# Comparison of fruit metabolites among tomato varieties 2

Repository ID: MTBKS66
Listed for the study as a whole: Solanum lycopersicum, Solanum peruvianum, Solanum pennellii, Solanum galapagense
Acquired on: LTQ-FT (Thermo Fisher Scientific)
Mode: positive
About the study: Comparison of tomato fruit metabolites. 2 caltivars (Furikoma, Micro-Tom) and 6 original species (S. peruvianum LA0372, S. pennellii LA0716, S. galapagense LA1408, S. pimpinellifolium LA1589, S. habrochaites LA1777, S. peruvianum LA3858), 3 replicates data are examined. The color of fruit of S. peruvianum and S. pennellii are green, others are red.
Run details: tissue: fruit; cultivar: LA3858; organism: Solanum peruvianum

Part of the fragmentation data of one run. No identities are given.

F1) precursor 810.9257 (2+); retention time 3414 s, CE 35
665.7885 <10>, 666.5001 <6>, 680.0540 <55>, 680.9444 <6>,
722.6660 <11>, 727.6625 <4>, 736.5855 <100>, 737.4030 <12>,
788.0797 <20>, 793.1076 <12>, 793.9182 <4>, 994.4203 <5>,
1065.4933 <9>, 1164.5427 <22>, 1165.5359 <10>, 1221.5400 <8>,
1222.5422 <5>

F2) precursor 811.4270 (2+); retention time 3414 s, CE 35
665.8896 <5>, 666.5100 <12>, 680.3624 <66>, 681.3474 <4>,
722.8320 <11>, 723.5093 <6>, 728.1097 <7>, 736.7819 <100>,
737.4596 <34>, 788.5532 <28>, 793.3304 <6>, 793.9976 <10>,
995.3792 <5>, 1066.4905 <7>, 1164.4453 <11>, 1165.4731 <22>,
1166.4802 <6>, 1222.5712 <7>

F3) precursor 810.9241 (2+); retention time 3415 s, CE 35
666.0269 <12>, 680.1076 <47>, 680.9092 <5>, 722.6435 <12>,
727.6774 <4>, 736.5883 <100>, 737.4457 <7>, 788.1366 <17>,
793.1312 <7>, 994.3948 <5>, 1065.4550 <7>, 1164.4761 <17>,
1165.5198 <9>, 1221.4998 <7>, 1222.4926 <5>

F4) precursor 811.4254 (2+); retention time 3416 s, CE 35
666.3940 <12>, 680.2566 <39>, 680.9181 <11>, 722.8155 <6>,
736.9163 <100>, 788.5109 <16>, 793.2172 <5>, 794.0399 <7>,
1066.5157 <5>, 1164.6566 <8>, 1165.5837 <15>, 1166.6570 <4>,
1222.5503 <6>

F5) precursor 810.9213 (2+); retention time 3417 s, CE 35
666.0502 <21>, 679.8287 <51>, 680.4502 <39>, 722.5986 <22>,
727.6719 <8>, 736.3144 <100>, 736.9802 <89>, 787.8972 <27>,
788.7127 <14>, 793.2661 <15>, 794.0833 <7>, 994.4326 <9>,
1065.4896 <11>, 1066.5444 <9>, 1164.5515 <24>, 1165.5864 <14>,
1221.4443 <14>, 1222.5117 <7>

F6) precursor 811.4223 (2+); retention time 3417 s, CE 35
308.2682 <4>, 666.4224 <17>, 680.2714 <59>, 681.0193 <13>,
722.8181 <19>, 723.5922 <6>, 736.7551 <100>, 737.3719 <44>,
788.5907 <23>, 794.0473 <7>, 1065.4160 <5>, 1066.4540 <9>,
1164.5558 <7>, 1165.5647 <26>, 1166.6648 <12>, 1222.5450 <6>

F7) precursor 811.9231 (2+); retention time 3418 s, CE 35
666.6859 <17>, 680.2550 <27>, 680.9861 <35>, 722.7929 <5>,
723.5333 <14>, 736.7578 <32>, 737.4880 <100>, 788.7819 <19>,
789.4860 <6>, 794.1657 <13>, 802.4892 <4>, 1066.4059 <5>,
1067.4883 <6>, 1164.5615 <5>, 1165.6305 <10>, 1166.5850 <13>,
1222.6088 <5>, 1223.5455 <6>

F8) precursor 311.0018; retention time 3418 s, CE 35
177.0376 <4>, 178.0114 <4>, 201.9770 <4>, 203.0493 <8>,
204.0506 <9>, 205.0644 <14>, 209.1134 <6>, 210.1723 <6>,
244.2295 <4>, 245.0357 <32>, 246.0038 <10>, 247.0690 <59>,
248.1598 <6>, 268.0451 <15>, 269.0164 <44>, 282.1376 <14>,
283.0611 <100>

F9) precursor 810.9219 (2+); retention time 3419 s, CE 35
666.0878 <23>, 679.8625 <50>, 680.5499 <35>, 722.5829 <17>,
728.1022 <5>, 736.3896 <100>, 737.0078 <62>, 788.1111 <29>,
788.9997 <4>, 792.7767 <4>, 793.5782 <11>, 994.3720 <5>,
1065.4337 <13>, 1066.6194 <7>, 1164.4827 <25>, 1165.5273 <16>,
1221.4890 <9>, 1222.5956 <7>

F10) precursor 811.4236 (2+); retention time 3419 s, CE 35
666.2443 <17>, 680.2318 <51>, 680.9839 <17>, 722.7751 <18>,
723.6686 <4>, 728.0937 <6>, 736.7394 <100>, 737.4597 <32>,
788.4323 <24>, 793.6855 <12>, 802.2014 <4>, 1065.4900 <5>,
1066.5062 <7>, 1164.4790 <10>, 1165.5122 <20>, 1166.5577 <8>,
1221.4691 <4>, 1222.5674 <7>

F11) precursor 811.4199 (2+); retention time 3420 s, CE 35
666.1650 <9>, 667.0690 <4>, 680.2720 <39>, 680.9770 <11>,
722.9081 <14>, 736.9565 <100>, 737.9898 <5>, 788.4723 <20>,
793.9736 <5>, 1066.5996 <4>, 1164.5559 <8>, 1165.5752 <14>,
1166.5986 <5>, 1222.5747 <8>, 1223.5408 <4>

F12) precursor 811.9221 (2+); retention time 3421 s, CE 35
666.5878 <13>, 680.1771 <23>, 680.9650 <40>, 723.3489 <13>,
728.6536 <5>, 736.6505 <34>, 737.4462 <100>, 788.9977 <22>,
793.7917 <8>, 794.6188 <6>, 802.5963 <5>, 1066.4069 <4>,
1067.3684 <4>, 1164.5140 <4>, 1165.5474 <11>, 1166.5890 <14>,
1223.6060 <6>

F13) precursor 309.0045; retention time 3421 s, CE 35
174.9146 <6>, 175.9924 <5>, 181.1688 <4>, 201.9544 <10>,
203.0146 <25>, 209.1088 <8>, 210.1259 <8>, 244.0617 <9>,
245.0825 <100>, 246.1493 <15>, 266.0018 <12>, 266.9648 <32>,
280.0210 <8>, 281.0142 <98>
